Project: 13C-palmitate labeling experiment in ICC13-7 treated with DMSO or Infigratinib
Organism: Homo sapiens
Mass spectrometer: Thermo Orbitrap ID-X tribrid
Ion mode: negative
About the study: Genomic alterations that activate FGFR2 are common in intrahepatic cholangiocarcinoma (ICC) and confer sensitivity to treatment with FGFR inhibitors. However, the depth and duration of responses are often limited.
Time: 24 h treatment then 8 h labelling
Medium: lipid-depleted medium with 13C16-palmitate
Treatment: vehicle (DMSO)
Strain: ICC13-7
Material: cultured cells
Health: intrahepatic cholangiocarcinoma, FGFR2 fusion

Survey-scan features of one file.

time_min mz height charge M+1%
1.75 295.155 4.4e6 - -
1.75 275.075 4.1e6 - -
1.75 118.993 2.9e6 - -
1.75 241.054 2.1e6 - -
1.75 341.143 1.7e6 - -
1.79 199.170 5.1e7 1 18
1.79 227.202 6.2e6 1 12
1.79 261.059 5.7e6 1 18
1.79 294.179 4.7e6 - -
1.79 249.059 2.0e6 - -
1.81 162.982 4.5e6 1 3
1.81 116.929 3.0e6 - -
1.83 185.155 9.9e6 1 17
1.83 171.139 9.6e6 - -
1.83 213.186 4.1e6 1 14
1.83 257.176 2.6e6 1 16
1.83 227.038 2.3e6 - -
1.83 335.223 2.2e6 1 20
1.83 173.118 1.8e6 1 13
1.87 199.170 7.6e7 1 12
1.87 171.139 3.1e7 1 8
1.87 319.228 1.1e7 1 19
1.87 229.145 3.1e6 1 16
1.87 321.207 2.1e6 1 24
1.88 153.023 3.5e7 - -
1.88 171.139 2.1e7 1 12
1.88 185.155 8.5e6 1 20
1.88 116.929 3.3e6 - -
1.90 157.123 5.5e7 1 7
1.90 213.150 2.5e6 - -
1.92 171.139 4.4e7 1 9
1.92 185.155 1.5e7 - -
1.94 153.023 2.7e8 1 0
1.94 157.123 1.3e8 1 3
1.95 154.026 1.4e7 - -
1.97 157.123 1.8e8 1 10
1.97 154.022 2.3e6 - -
1.99 153.023 4.0e8 1 0
1.99 157.123 7.4e7 - -
1.99 154.026 5.9e6 1 2
2.01 157.123 2.1e8 1 0
2.01 96.960 1.8e7 - -
2.01 143.108 1.2e7 1 6
2.01 213.023 2.2e6 - -
2.01 173.118 1.9e6 - -
2.02 153.023 1.3e8 1 13
2.05 153.023 3.2e8 1 5
2.05 158.127 1.6e7 1 2
2.06 153.023 6.1e7 1 1
2.06 157.123 4.5e7 1 1
2.06 143.108 3.3e7 - -
2.08 144.111 9.4e6 1 5
2.08 112.986 8.4e6 1 1
2.08 211.098 7.7e6 1 8
2.08 267.197 2.1e6 1 18
2.08 185.118 2.0e6 - -
2.09 157.123 1.2e8 - -
2.09 143.108 7.6e7 1 0
2.09 171.139 9.2e6 - -
2.09 144.111 6.5e6 1 7
2.09 141.092 2.0e6 1 11
2.12 181.123 1.5e7 1 13
2.12 145.087 8.2e6 1 6
2.12 159.103 4.2e6 1 6
2.12 215.165 2.2e6 1 14
2.12 195.139 1.8e6 1 15
2.13 143.108 9.6e7 1 0
2.13 171.103 1.9e7 1 8
2.13 116.929 3.3e6 - -
2.13 185.118 2.9e6 1 9
2.13 116.907 2.5e6 - -
2.13 130.059 1.8e6 - -
2.15 129.056 4.5e7 1 1
2.15 181.123 1.9e7 1 10
2.15 118.904 2.6e6 - -
2.17 129.056 4.5e7 1 1
2.17 143.108 2.8e7 1 8
2.17 145.087 5.2e6 - -
2.17 130.059 2.7e6 1 4
2.17 158.127 1.8e6 - -
2.19 129.092 4.9e7 1 1
2.19 130.095 3.2e6 1 2
2.19 307.112 2.7e6 1 18
2.20 129.056 6.8e7 1 0
2.20 129.092 3.8e7 1 1
2.20 157.123 2.1e7 1 0
2.20 159.103 2.9e6 - -
2.20 145.087 2.1e6 - -
2.20 158.127 2.0e6 - -
2.22 199.007 2.7e7 1 7
2.22 139.007 6.6e6 - -
2.22 116.929 4.4e6 - -
2.24 129.056 3.9e7 1 10
2.24 129.092 3.4e7 1 0
2.24 139.007 1.2e7 1 12
2.24 173.118 2.1e6 1 9
2.26 157.087 3.3e6 1 7
2.27 139.007 6.8e7 1 0
2.27 129.056 2.1e7 - -
2.27 153.023 5.4e6 1 4
2.30 140.010 3.4e6 1 8
2.31 139.007 9.9e7 1 0
2.31 171.103 6.1e6 - -
2.31 153.023 2.9e6 - -
2.31 172.098 1.8e6 1 9
2.33 139.007 1.6e8 1 0
2.33 96.960 1.9e7 - -
2.33 115.076 6.3e6 - -
2.33 169.087 5.3e6 1 7
2.33 171.012 3.4e6 1 8
2.34 139.007 7.9e7 1 0
2.34 153.023 1.9e6 - -
2.37 139.007 1.0e8 1 4
2.37 169.087 5.1e6 1 1
2.37 242.176 4.8e6 1 13
2.37 116.080 2.3e6 1 17
2.37 187.098 1.8e6 1 9
2.37 131.071 1.8e6 1 6
2.38 129.056 9.8e6 - -
2.38 171.103 4.2e6 - -
2.38 116.080 1.8e6 - -
2.40 115.076 1.0e8 1 0
2.40 139.007 6.5e7 - -
2.40 295.097 2.0e7 1 8
2.40 116.080 6.4e6 1 6
2.40 157.087 3.9e6 1 8
2.40 129.092 3.3e6 - -
2.40 171.012 2.9e6 - -
2.40 145.087 2.2e6 - -
2.42 115.076 6.2e7 1 0
2.42 129.056 5.0e6 - -
2.42 149.061 4.7e6 1 7
2.42 157.123 2.5e6 - -
2.44 115.076 1.0e8 1 0
2.44 129.056 3.9e6 - -
2.44 116.929 3.4e6 - -
2.44 121.030 1.9e6 - -
2.45 139.007 1.3e7 1 3
2.45 116.080 4.1e6 - -
2.45 195.103 2.8e6 1 11
2.45 129.056 2.8e6 - -
2.45 143.108 2.4e6 - -
2.47 115.076 5.3e7 1 0
2.47 116.929 4.2e6 - -
2.47 173.118 2.4e6 1 9
2.51 115.040 4.8e6 1 5
2.51 116.928 4.5e6 - -
2.51 94.981 2.7e6 - -
2.52 139.007 1.6e7 - -
2.52 157.087 3.9e6 1 4
2.52 129.056 3.1e6 - -
2.52 169.087 2.7e6 - -
2.52 157.123 2.6e6 - -
2.52 173.118 2.5e6 1 9
2.55 143.071 6.1e6 1 6
2.55 116.929 4.4e6 - -
2.56 115.076 1.8e7 1 4
2.56 143.071 6.1e6 1 6
2.56 171.103 2.7e6 1 6
2.58 143.071 6.6e6 1 6
2.58 121.029 2.2e6 1 5
2.60 139.007 3.2e6 - -
2.62 116.929 4.8e6 - -
2.62 143.071 4.4e6 - -
2.62 172.098 3.2e6 1 4
2.62 169.087 1.8e6 - -
2.62 129.056 1.8e6 - -
2.66 139.007 3.7e6 - -
2.66 124.991 1.9e6 1 2
2.69 204.981 3.8e7 1 0
2.69 115.076 6.3e6 - -
2.69 139.007 2.9e6 - -
2.69 205.985 2.4e6 1 2
2.69 172.098 2.1e6 - -
2.71 116.928 2.0e6 - -
2.73 101.061 8.4e6 1 4
2.73 353.049 5.0e6 - -
2.73 131.071 2.7e6 1 6
2.73 126.936 1.9e6 - -
2.76 101.061 1.4e7 1 3
2.76 115.076 4.6e6 - -
2.76 116.929 4.5e6 - -
2.76 131.071 4.0e6 1 4
2.76 126.936 2.3e6 - -
2.80 204.981 1.1e7 - -
2.84 101.061 1.0e7 1 5
2.85 116.929 4.5e6 - -
2.89 116.928 2.7e6 - -
2.91 182.013 3.0e6 - -
2.95 91.022 7.6e6 1 2
2.95 74.991 3.1e6 - -
2.96 116.929 4.6e6 - -
2.98 182.013 3.4e7 1 0
2.98 192.067 4.8e6 1 11
2.98 83.050 3.0e6 1 5
3.02 192.067 5.6e6 1 9
3.02 116.929 4.1e6 - -
3.02 204.981 2.3e6 - -
3.06 121.029 2.0e7 - -
3.06 94.981 3.2e6 - -
3.07 182.013 4.4e7 1 0
3.07 117.056 2.2e6 - -
3.09 121.029 4.4e7 1 12
3.09 116.929 4.1e6 - -
3.11 182.013 1.4e7 - -
3.13 121.029 7.3e7 1 0
3.13 129.056 3.0e6 1 7
3.14 121.029 4.3e7 1 0
3.14 182.013 2.1e7 - -
3.14 192.067 1.9e6 - -
3.16 121.029 1.0e8 1 0
3.16 122.033 8.2e6 1 3
3.16 129.056 3.4e6 1 7
3.18 121.029 5.0e7 1 0
3.18 117.056 2.0e6 - -
3.20 121.029 1.0e8 1 0
3.20 122.033 7.8e6 1 3
3.20 116.929 4.9e6 - -
3.21 182.013 5.5e6 1 6
3.24 159.103 2.0e6 1 8
3.27 121.029 2.4e7 - -
3.29 178.051 3.5e6 1 8
3.31 110.976 6.5e6 1 1
3.31 116.929 4.8e6 - -
3.31 94.981 2.8e6 - -
3.31 204.070 2.4e6 1 7
3.32 121.029 3.9e6 - -
3.35 110.976 1.3e7 1 1
3.35 116.929 4.7e6 - -
3.35 129.056 2.3e6 1 6
3.35 82.954 1.8e6 - -
3.36 110.976 2.1e6 1 4
3.38 121.029 1.4e7 1 3
3.38 110.976 8.4e6 1 1
3.38 182.013 7.6e6 1 3
3.38 87.045 7.1e6 - -
3.38 129.056 2.1e6 1 6
3.42 121.041 1.4e7 - -
3.42 85.030 3.5e6 - -
3.42 103.040 3.4e6 1 3
3.42 117.056 2.4e6 1 3
3.42 113.036 2.0e6 - -
3.42 145.087 1.9e6 1 6
3.44 121.029 5.7e6 1 7
3.44 190.054 5.1e6 1 5
3.44 191.028 2.2e6 - -
3.46 121.041 6.1e6 - -
3.46 134.047 3.6e6 - -
3.46 287.150 2.7e6 1 16
3.47 175.043 2.0e6 1 6
3.51 121.029 3.8e6 1 6
3.51 116.929 3.1e6 - -
3.53 94.981 3.3e6 - -
3.54 121.029 3.3e6 1 7
3.57 116.929 3.0e6 - -
3.57 182.013 2.7e6 - -
3.57 175.043 2.2e6 - -
3.62 121.029 3.6e6 - -
3.64 94.981 3.2e6 - -
3.64 116.929 3.2e6 - -
3.65 182.013 2.7e6 - -
3.65 175.043 2.2e6 1 3
3.69 116.928 1.8e6 - -
3.71 94.981 3.1e6 - -
3.75 121.029 3.6e6 1 7
3.75 116.929 2.9e6 - -
3.75 175.043 2.2e6 1 7
3.76 182.013 2.2e6 - -
3.84 121.029 3.3e6 1 5
3.84 116.929 3.1e6 - -
3.90 218.103 2.8e6 - -
3.90 116.929 2.8e6 - -
3.90 121.029 2.8e6 - -
3.91 175.043 2.2e6 - -
3.94 94.981 2.9e6 - -
3.94 116.929 2.9e6 - -
3.97 175.043 2.2e6 1 5
3.99 116.929 2.9e6 - -
4.01 94.981 2.8e6 - -
4.09 94.981 2.8e6 - -
4.15 121.029 2.0e6 1 5
4.18 116.929 2.8e6 - -
4.21 94.981 2.9e6 - -
4.26 116.929 2.6e6 1 0
4.26 175.043 2.4e6 - -
4.29 94.981 2.7e6 - -
4.36 116.929 2.4e6 - -
4.36 175.043 2.3e6 - -
4.40 94.981 2.6e6 - -
4.49 175.043 2.5e6 - -
4.49 116.929 2.4e6 - -
4.49 115.040 2.1e6 - -
4.55 115.040 2.2e6 - -
4.56 175.043 2.5e6 - -
4.59 116.929 2.2e6 - -
4.60 115.040 1.7e6 1 6
4.63 115.040 2.8e6 1 4
4.66 115.040 2.8e6 1 4
4.66 116.929 2.1e6 - -
4.70 115.040 2.9e6 1 4
4.70 175.043 2.6e6 - -
4.70 116.929 2.1e6 - -
4.75 115.040 2.5e6 - -
4.79 175.043 2.6e6 - -
4.79 116.929 2.2e6 - -
4.86 115.040 2.3e6 - -
4.93 175.043 2.8e6 - -
4.93 94.981 2.7e6 - -
4.93 116.929 2.4e6 1 0
4.96 116.929 2.6e6 1 0
5.00 94.981 3.0e6 - -
5.05 175.043 3.4e6 - -
5.05 116.929 3.1e6 - -
5.05 115.040 2.0e6 - -
5.08 94.981 3.3e6 - -
5.09 175.043 1.7e6 - -
5.11 116.929 3.2e6 - -
5.15 175.043 3.4e6 - -
5.15 94.981 3.2e6 - -
5.16 116.929 3.4e6 - -
5.16 115.040 2.1e6 - -
5.19 94.981 3.4e6 - -
5.19 115.040 2.0e6 - -
5.20 175.043 1.8e6 - -
5.22 116.929 3.7e6 - -
5.24 116.928 1.8e6 - -
5.26 89.024 3.0e6 - -
5.27 116.928 1.8e6 - -
5.31 116.929 3.5e6 - -
5.33 89.024 4.6e6 - -
5.33 94.981 3.5e6 - -
5.33 115.040 2.2e6 - -
5.37 115.040 3.5e6 - -
5.42 175.043 3.6e6 1 6
5.42 116.929 3.5e6 - -
5.45 89.024 6.3e6 - -
5.46 115.040 2.4e6 1 6
5.50 115.040 3.5e6 1 4
5.52 89.024 9.6e6 - -
5.52 94.981 4.0e6 - -
5.53 116.929 2.9e6 - -
5.53 115.040 2.0e6 1 5
5.56 175.043 3.8e6 1 6
5.56 115.040 3.1e6 1 4
5.59 89.024 9.9e6 1 3
5.59 175.043 3.5e6 1 6
5.63 94.981 3.9e6 - -
5.64 175.043 3.6e6 - -
5.64 116.929 2.9e6 - -
5.64 115.040 2.7e6 - -
5.67 89.024 1.1e7 1 3
5.74 175.043 3.7e6 1 5
5.78 94.981 4.6e6 - -
5.78 175.043 4.0e6 1 5
5.78 178.051 3.9e6 - -
5.78 180.058 2.0e6 1 6
5.80 178.051 1.9e6 - -
5.82 180.058 2.9e6 1 4
5.83 116.929 2.7e6 - -
5.86 89.024 8.2e6 - -
5.86 178.051 7.2e6 1 11
5.86 180.058 4.1e6 1 5
5.86 175.043 4.0e6 - -
5.87 178.051 2.7e6 1 11
5.89 89.024 7.9e6 - -
5.89 178.051 7.5e6 1 4
5.91 116.929 2.5e6 - -
5.93 89.024 7.8e6 - -
5.93 94.981 4.3e6 - -
5.93 180.058 3.3e6 1 6
5.94 175.043 4.2e6 - -
6.01 218.103 1.8e7 1 8
6.01 89.024 8.4e6 - -
6.01 178.051 2.6e6 - -
6.01 207.069 2.0e6 - -
6.01 132.012 2.0e6 1 4
6.05 94.981 4.3e6 - -
6.05 175.043 4.1e6 - -
6.08 132.012 2.3e6 - -
6.12 89.024 7.6e6 - -
6.12 132.012 2.5e6 - -
6.12 178.051 2.1e6 1 12
6.13 175.043 4.6e6 - -
6.13 116.929 2.3e6 - -
6.16 132.012 2.7e6 - -
6.16 76.970 1.7e6 - -
6.20 207.069 1.9e6 1 7
6.21 178.051 2.3e6 - -
6.23 89.024 8.5e6 - -
6.23 175.043 4.6e6 - -
6.23 94.981 4.1e6 - -
6.23 132.012 2.9e6 - -
6.25 132.012 2.3e6 - -
6.27 132.012 3.2e6 1 3
6.27 116.929 2.0e6 - -
6.27 178.051 2.0e6 1 11
6.31 89.024 8.9e6 - -
6.31 132.012 3.1e6 1 3
6.36 116.929 1.8e6 - -
6.39 89.024 9.6e6 - -
